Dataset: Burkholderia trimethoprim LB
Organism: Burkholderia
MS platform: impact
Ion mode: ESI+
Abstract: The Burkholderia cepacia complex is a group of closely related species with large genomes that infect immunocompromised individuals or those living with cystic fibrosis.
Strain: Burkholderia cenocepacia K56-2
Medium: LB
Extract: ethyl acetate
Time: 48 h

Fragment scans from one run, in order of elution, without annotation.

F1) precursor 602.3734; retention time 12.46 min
Abundant (50-100%): [301.1408]
Less abundant (10-50%): [251.1727,272.2459,302.1447,324.2257]
Low abundance (0-10%): [95.0338,185.1769,207.1586,239.1498,255.2431,294.2277,325.2265]

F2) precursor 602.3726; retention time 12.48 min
Abundant (50-100%): [301.1407]
Less abundant (10-50%): [251.1728,272.2461,302.1444,324.2257]
Low abundance (0-10%): [95.0343,207.1594,239.1488,294.2276,325.2266]

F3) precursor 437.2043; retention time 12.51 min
Abundant (50-100%): [307.1376,437.2085]
Less abundant (10-50%): [149.0231,167.9960,186.0068,195.0128,204.0179,204.9802,217.0544,222.9917,235.0643,251.0741,261.0435,270.1017,279.0545,279.1067,297.0648,298.1329]
Low abundance (0-10%): [177.0017,241.0010,253.0752,308.1392]

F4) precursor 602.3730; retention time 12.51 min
Abundant (50-100%): [301.1410]
Less abundant (10-50%): [251.1735,272.2453,302.1446,324.2259]
Low abundance (0-10%): [95.0343,185.1767,207.1596,239.1502,325.2278]

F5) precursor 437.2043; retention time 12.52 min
Abundant (50-100%): [307.1377,437.2081]
Less abundant (10-50%): [149.0228,186.0067,195.0123,204.9807,217.0531,222.9913,235.0638,253.0741,261.0430,279.0542,279.1063,297.0646,298.1320]
Low abundance (0-10%): [167.9962,177.0018,204.0175,251.0749,270.1004,353.1265,409.1812]

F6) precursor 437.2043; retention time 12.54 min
Abundant (50-100%): [307.1375,437.2081]
Less abundant (10-50%): [149.0230,177.0015,186.0070,195.0121,204.0177,204.9804,217.0531,222.9913,235.0640,253.0745,261.0430,279.0535,279.1061,297.0639,298.1321]
Low abundance (0-10%): [167.9961,241.0018,251.0748,270.0999,308.1403]

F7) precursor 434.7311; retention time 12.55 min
Abundant (50-100%): [307.1378]
Less abundant (10-50%): [149.0231,186.0061,195.0124,204.0178,204.9805,217.0530,222.9919,235.0641,251.0745,253.0742,261.0436,270.1012,271.0852,279.0534,279.1057,297.0636,298.1317,353.1268]
Low abundance (0-10%): [113.0267,241.0014,403.7279]

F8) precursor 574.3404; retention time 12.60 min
Abundant (50-100%): [301.1407]
Less abundant (10-50%): [149.0231,223.1416,244.2137,272.2456,279.1597,296.1938,302.1436,437.2072]
Low abundance (0-10%): [95.0338,157.1448,179.1273,185.1773,205.0854,211.1182,266.1967,297.1970,297.2391,437.7096]

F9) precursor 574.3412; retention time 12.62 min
Abundant (50-100%): [301.1406]
Less abundant (10-50%): [149.0231,223.1414,244.2138,272.2462,296.1945,302.1436]
Low abundance (0-10%): [95.0340,157.1451,179.1273,211.1180,266.1953,279.1587,297.1970,297.2372,437.2081]

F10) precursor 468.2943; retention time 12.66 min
Abundant (50-100%): [468.2964]
Less abundant (10-50%): [89.0593,133.0858]
Low abundance (0-10%): [80.0540,102.0678,177.1115,199.1246,221.1377]

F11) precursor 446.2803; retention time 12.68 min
Abundant (50-100%): [446.2830]
Less abundant (10-50%): [89.0594,133.0851]
Low abundance (0-10%): [80.0539,155.0983,177.1116,221.1388]

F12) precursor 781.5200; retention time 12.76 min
Abundant (50-100%): [781.5268]
Low abundance (0-10%): [89.0595,103.0387,247.2057,291.2325]

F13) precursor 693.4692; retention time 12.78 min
Abundant (50-100%): [693.4749]
Low abundance (0-10%): [103.0385,120.0804,166.0860,348.2525]

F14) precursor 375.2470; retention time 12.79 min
Abundant (50-100%): [375.2499]

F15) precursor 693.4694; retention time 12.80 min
Abundant (50-100%): [693.4747]
Low abundance (0-10%): [87.0451,103.0387,120.0804,166.0858,348.2548]

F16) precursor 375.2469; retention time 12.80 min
Abundant (50-100%): [375.2506]

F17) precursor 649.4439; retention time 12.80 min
Abundant (50-100%): [649.4488]
Low abundance (0-10%): [103.0383,120.0801,166.0855,185.1765,247.2068,272.2448,301.1392,348.2535,349.2564,375.2507]

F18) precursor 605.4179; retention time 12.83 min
Abundant (50-100%): [605.4222]
Low abundance (0-10%): [103.0391,185.1771,244.2138,255.2412,272.2450,273.2499,300.2760,301.1406,324.2255,331.2277,551.3558]

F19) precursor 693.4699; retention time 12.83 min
Abundant (50-100%): [693.4739]
Low abundance (0-10%): [87.0436,103.0388,120.0803,166.0852,348.2531]

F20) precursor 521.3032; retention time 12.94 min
Abundant (50-100%): [521.3083]
Less abundant (10-50%): [309.3256]
Low abundance (0-10%): [126.0282,141.0157,156.0381,169.0463,185.0420,196.1320,214.0806,214.1432,257.1011,273.0932,310.3294,395.1680,435.1985,463.3026,464.3094,519.3754]

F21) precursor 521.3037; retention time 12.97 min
Abundant (50-100%): [521.3082]
Less abundant (10-50%): [309.3261]
Low abundance (0-10%): [126.0277,141.0166,156.0384,169.0467,185.0418,196.1318,214.1435,307.3103,310.3301,435.1996,463.3030,464.3074]

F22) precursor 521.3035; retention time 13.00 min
Abundant (50-100%): [521.3079]
Less abundant (10-50%): [214.1426,309.3257]
Low abundance (0-10%): [141.0153,169.0461,196.1330,307.3109,310.3277,463.3045]

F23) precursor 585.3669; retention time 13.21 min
Abundant (50-100%): [585.3694]
Low abundance (0-10%): [89.0593,133.0851,177.1111,272.2464,301.1393,305.2422,310.2094,311.2565]

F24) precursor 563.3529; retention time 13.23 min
Abundant (50-100%): [563.3570]
Low abundance (0-10%): [89.0598,133.0855,177.1110,221.1379,472.2876]

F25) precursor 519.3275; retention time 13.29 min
Abundant (50-100%): [519.3314]
Low abundance (0-10%): [80.0549,89.0597,102.0673,124.0805,133.0860,155.0993,177.1116,199.1255,221.1385,241.1914,243.1491,417.7399,428.2596,428.7616,517.3240]

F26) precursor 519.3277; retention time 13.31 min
Abundant (50-100%): [519.3314]
Low abundance (0-10%): [89.0599,133.0860,177.1129,221.1371,417.7414,428.2613]

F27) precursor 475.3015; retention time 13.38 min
Abundant (50-100%): [475.3047]
Low abundance (0-10%): [89.0594,102.0671,133.0853,177.1112,221.1378,373.2112,373.7140,384.2335,473.3007]

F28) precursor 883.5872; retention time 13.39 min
Abundant (50-100%): [883.5942]
Low abundance (0-10%): [340.1913]

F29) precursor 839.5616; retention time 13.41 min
Abundant (50-100%): [839.5683]

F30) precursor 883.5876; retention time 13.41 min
Abundant (50-100%): [883.5941]

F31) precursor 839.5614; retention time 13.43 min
Abundant (50-100%): [839.5691]

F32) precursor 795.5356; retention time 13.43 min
Abundant (50-100%): [795.5433]

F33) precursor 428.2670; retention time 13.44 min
Abundant (50-100%): [428.2705]
Less abundant (10-50%): [89.0597,233.0686,277.0958,329.1871,337.1683]
Low abundance (0-10%): [133.0851,189.0428,196.0855,218.0987,251.0795,293.1440,315.1570,315.6568,329.6925,337.6725,365.1524]

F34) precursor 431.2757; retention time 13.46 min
Abundant (50-100%): [431.2786]
Less abundant (10-50%): [89.0599]
Low abundance (0-10%): [80.0542,133.0862,177.1121,429.2745]

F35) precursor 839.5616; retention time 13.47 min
Abundant (50-100%): [839.5716]
Low abundance (0-10%): [89.0597]

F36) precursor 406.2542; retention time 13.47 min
Abundant (50-100%): [406.2564]
Less abundant (10-50%): [233.0696,277.0941,315.1559]
Low abundance (0-10%): [89.0591,133.0854,161.0647,174.0715,183.0773,189.0423,196.0854,207.0543,251.0798,271.1306,293.1419,307.1721,315.6591,321.1189,365.1467]

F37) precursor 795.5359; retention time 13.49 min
Abundant (50-100%): [795.5424]

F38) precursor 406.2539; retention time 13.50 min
Abundant (50-100%): [406.2571]
Less abundant (10-50%): [233.0695,277.0960,293.1430,315.1554]
Low abundance (0-10%): [89.0601,189.0429,227.1039,251.0800,271.1283,315.6609]

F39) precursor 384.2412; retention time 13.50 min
Abundant (50-100%): [384.2440]
Less abundant (10-50%): [233.0688,271.1300,277.0956,293.1433]
Low abundance (0-10%): [89.0597,133.0850,145.0169,161.0647,174.0721,183.0774,189.0431,196.0831,205.0891,207.0536,218.0974,227.1037,249.1171,251.0795,259.0854,321.1205]

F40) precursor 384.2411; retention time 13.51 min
Abundant (50-100%): [384.2444]
Less abundant (10-50%): [233.0696,271.1313,277.0956,293.1434]
Low abundance (0-10%): [89.0588,145.0167,161.0645,174.0741,183.0774,189.0424,207.0530,240.1113,249.1172,251.0785,321.1212]

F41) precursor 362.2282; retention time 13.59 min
Abundant (50-100%): [362.2306]
Less abundant (10-50%): [102.0912,161.0648,189.0424,233.0702,271.1291,277.0960]
Low abundance (0-10%): [89.0597,183.0764,205.0894,227.1032,249.1163]

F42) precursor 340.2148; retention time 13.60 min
Abundant (50-100%): [340.2184]
Less abundant (10-50%): [161.0643,183.0778,189.0422,205.0897,227.1032,233.0693,249.1173,251.0786,277.0949]
Low abundance (0-10%): [145.0175,163.0269,174.0706,207.0528,321.1216]

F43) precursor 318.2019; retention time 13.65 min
Abundant (50-100%): [318.2048]
Less abundant (10-50%): [189.0435,205.0909,233.0691]
Low abundance (0-10%): [145.0172,161.0647,163.0270,183.0776,185.1770,207.0537,227.1031,251.0792,277.0970]

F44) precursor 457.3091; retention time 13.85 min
Abundant (50-100%): [457.3140]
Less abundant (10-50%): [275.1100]
Low abundance (0-10%): [322.2435,399.3067]

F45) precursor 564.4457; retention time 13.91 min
Abundant (50-100%): [428.3327,428.8342]
Less abundant (10-50%): [295.2237,311.1894,329.1991,429.3362]
Low abundance (0-10%): [212.2001,265.1835,283.1924,293.1806,301.2041,347.2098,429.8330]

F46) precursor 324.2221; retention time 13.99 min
Abundant (50-100%): [186.2210,207.1589,239.1487,251.1726,324.2255]
Less abundant (10-50%): [95.0345,108.0417,122.0581,208.1640,294.2280]

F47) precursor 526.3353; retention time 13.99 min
Abundant (50-100%): [526.3397]
Low abundance (0-10%): [89.0599,133.0865,177.1106,221.1383,417.7422,428.2585]

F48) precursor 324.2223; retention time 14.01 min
Abundant (50-100%): [186.2219,207.1594,239.1494,251.1735,324.2262]
Less abundant (10-50%): [95.0346,108.0419,122.0582,178.1196,252.1760,294.2274]

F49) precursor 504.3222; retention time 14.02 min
Abundant (50-100%): [504.3268]
Low abundance (0-10%): [80.0551,89.0601,102.0666,133.0855,177.1121,199.1236,221.1395,395.7300,406.2486]

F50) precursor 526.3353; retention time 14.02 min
Abundant (50-100%): [526.3386]
Low abundance (0-10%): [89.0597]

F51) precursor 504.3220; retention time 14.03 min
Abundant (50-100%): [504.3260]
Low abundance (0-10%): [89.0596,133.0856,177.1110,199.1245,263.1720,395.7260,406.2474,502.3227]

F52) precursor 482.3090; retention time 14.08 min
Abundant (50-100%): [482.3140]
Low abundance (0-10%): [89.0595,133.0857,177.1113,221.1382,373.7169,384.2360,480.3091]

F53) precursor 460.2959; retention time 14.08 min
Abundant (50-100%): [460.3000]
Less abundant (10-50%): [89.0601,133.0856]
Low abundance (0-10%): [80.0547,102.0682,124.0799,155.0981,164.1186,177.1122,199.1246,210.1230,221.1388,243.1523,351.7047,362.2222,362.7224,458.2960]

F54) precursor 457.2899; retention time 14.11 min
Abundant (50-100%): [457.2942]
Less abundant (10-50%): [89.0598,133.0858,351.1994,351.7007,359.1837]
Low abundance (0-10%): [177.1116,188.1014,189.0428,233.0690,277.0962,337.1685,359.6859]

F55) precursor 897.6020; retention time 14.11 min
Abundant (50-100%): [897.6110]
Low abundance (0-10%): [895.5197]

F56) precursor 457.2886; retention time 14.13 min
Abundant (50-100%): [457.2917]
Less abundant (10-50%): [89.0598,133.0862,233.0695,351.2005,359.1830]
Low abundance (0-10%): [254.1417,351.7021,359.6840]

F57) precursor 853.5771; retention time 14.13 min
Abundant (50-100%): [853.5853]

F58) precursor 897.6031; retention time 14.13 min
Abundant (50-100%): [897.6100]
Low abundance (0-10%): [895.5146]

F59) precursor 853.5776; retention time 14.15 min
Abundant (50-100%): [853.5848]

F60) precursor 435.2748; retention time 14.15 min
Abundant (50-100%): [435.2775]
Less abundant (10-50%): [89.0597,133.0854,233.0687,277.0952,315.1555,329.1860,337.1688]
Low abundance (0-10%): [177.1120,183.0760,189.0429,196.0844,218.0967]
